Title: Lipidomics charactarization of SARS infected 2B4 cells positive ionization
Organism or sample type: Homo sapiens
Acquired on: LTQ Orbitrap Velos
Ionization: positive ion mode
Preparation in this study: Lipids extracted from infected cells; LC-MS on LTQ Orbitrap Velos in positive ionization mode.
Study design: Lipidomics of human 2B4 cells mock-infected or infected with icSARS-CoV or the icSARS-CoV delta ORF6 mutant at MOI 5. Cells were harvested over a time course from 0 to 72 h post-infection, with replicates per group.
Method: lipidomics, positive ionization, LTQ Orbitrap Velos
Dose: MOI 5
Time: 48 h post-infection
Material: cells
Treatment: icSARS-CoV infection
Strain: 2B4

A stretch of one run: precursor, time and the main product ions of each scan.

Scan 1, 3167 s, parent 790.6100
strong (>30%): 605.572 184.023
medium (5-30%): 649.583 184.997

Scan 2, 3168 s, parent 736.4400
strong (>30%): 184.073
medium (5-30%): 294.314 186.077 185.076

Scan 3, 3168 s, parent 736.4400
strong (>30%): 719.311 380.369 184.008
medium (5-30%): 612.617 611.550 379.390 362.355 361.357 321.997 186.005 184.993
weak (<5%): 590.598 589.571 322.970 294.285

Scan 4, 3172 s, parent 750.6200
strong (>30%): 392.311 390.271 387.299 364.259 184.029
medium (5-30%): 732.589 609.557 365.325 361.276 359.258 186.018 185.002
weak (<5%): 707.634

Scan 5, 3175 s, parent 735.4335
strong (>30%): 718.421 379.358 361.350 184.033
medium (5-30%): 321.989 185.008
weak (<5%): 717.460 379.995

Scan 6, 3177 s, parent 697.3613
strong (>30%): 680.375 641.489 323.305
medium (5-30%): 679.590 585.521 340.009 305.282

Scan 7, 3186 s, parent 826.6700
strong (>30%): 627.584 184.030
medium (5-30%): 808.690 783.659 685.637 184.996
weak (<5%): 767.598 646.641 641.657

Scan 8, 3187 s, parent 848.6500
strong (>30%): 183.990
medium (5-30%): 789.715 788.640 707.621 663.688 552.373

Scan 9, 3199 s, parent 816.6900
strong (>30%): 184.024
medium (5-30%): 798.748 797.764 186.014 185.002

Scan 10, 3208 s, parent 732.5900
strong (>30%): 714.584 591.606 394.261 393.276 392.291 184.016
medium (5-30%): 341.273 340.269 339.273
weak (<5%): 365.270 364.224

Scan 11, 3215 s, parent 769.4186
strong (>30%): 752.439 628.579 395.393 184.013
medium (5-30%): 751.796 710.569 709.548 627.596 393.278 392.278
weak (<5%): 725.524 185.008

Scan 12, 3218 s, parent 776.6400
strong (>30%): 184.017
medium (5-30%): 652.645 392.281 186.012 185.000

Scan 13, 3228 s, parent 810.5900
strong (>30%): 751.583 669.649 184.023
medium (5-30%): 792.722 750.630 648.666 647.669 630.671 629.670 628.666 627.594 625.584 184.920
weak (<5%): 793.611 752.666 641.669 631.736 626.644 422.372

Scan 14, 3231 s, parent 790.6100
strong (>30%): 605.583 184.033
medium (5-30%): 649.578 186.015 184.999
weak (<5%): 606.210

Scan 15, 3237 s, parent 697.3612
strong (>30%): 680.260 323.324
medium (5-30%): 641.529 340.033 305.344
weak (<5%): 678.816

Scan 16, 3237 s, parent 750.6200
strong (>30%): 185.029 184.027
medium (5-30%): 732.564 392.315 390.281 387.296 364.254 186.034
weak (<5%): 609.633 361.241

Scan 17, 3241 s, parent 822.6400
strong (>30%): 763.620 681.638 184.033
medium (5-30%): 779.625 184.933
weak (<5%): 764.584 762.761 639.681 637.629 549.562

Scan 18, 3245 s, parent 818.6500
strong (>30%): 184.004
medium (5-30%): 759.575 633.614 185.005
weak (<5%): 677.587 186.004

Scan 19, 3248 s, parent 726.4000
strong (>30%): 709.436 364.279 352.362 351.362
medium (5-30%): 708.821 708.012 683.568 666.604 585.592 366.293 365.282 363.290 341.022 340.021 334.373 333.383
weak (<5%): 667.558 390.298 362.286 352.985

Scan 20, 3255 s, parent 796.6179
strong (>30%): 737.619 655.626 184.066
medium (5-30%): 736.644 615.712 613.653 185.053
weak (<5%): 738.290 616.709 614.677

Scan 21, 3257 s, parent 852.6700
strong (>30%): 184.028
medium (5-30%): 835.609 711.755 184.980
weak (<5%): 793.689 710.724 653.612

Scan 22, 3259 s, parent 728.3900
strong (>30%): 711.248 392.279 390.269 352.365
medium (5-30%): 669.577 364.316 354.393 353.390 351.372 341.987 339.294 337.347 335.371 334.343 333.404
weak (<5%): 709.953 685.560 365.340 342.967 340.985 340.032

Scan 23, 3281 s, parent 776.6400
strong (>30%): 635.610 392.291 184.007
medium (5-30%): 758.593 652.655 634.628 591.585 390.260 385.248 185.996 184.993
weak (<5%): 733.539 387.266

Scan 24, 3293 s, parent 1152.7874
strong (>30%): 1134.844
medium (5-30%): 972.824 648.730
weak (<5%): 1135.670 810.777 666.739 630.745

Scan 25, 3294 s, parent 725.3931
strong (>30%): 708.322 351.339
medium (5-30%): 339.990 333.328

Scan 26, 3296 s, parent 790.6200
strong (>30%): 605.579 184.026
medium (5-30%): 649.541 185.021
weak (<5%): 186.018

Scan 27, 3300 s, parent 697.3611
strong (>30%): 680.409 679.740 323.316
medium (5-30%): 641.573 339.993 305.292

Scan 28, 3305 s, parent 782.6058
strong (>30%): 723.518 420.330 392.295 391.328
medium (5-30%): 764.623 641.612 602.617 599.538 363.285 184.000
weak (<5%): 421.341 393.328

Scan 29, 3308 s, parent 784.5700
strong (>30%): 766.705 725.547 724.553 643.652 393.310 392.324 184.028
medium (5-30%): 765.685 622.647 604.653 603.645 600.554 422.333 421.357 420.346 394.292 391.331 364.292 184.927
weak (<5%): 601.571 365.277 363.291

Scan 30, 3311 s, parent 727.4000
strong (>30%): 710.386 353.341 352.371 351.336
medium (5-30%): 709.512 668.662 365.350 364.277 341.980 341.053 340.062 334.391 333.392
weak (<5%): 586.513 363.344
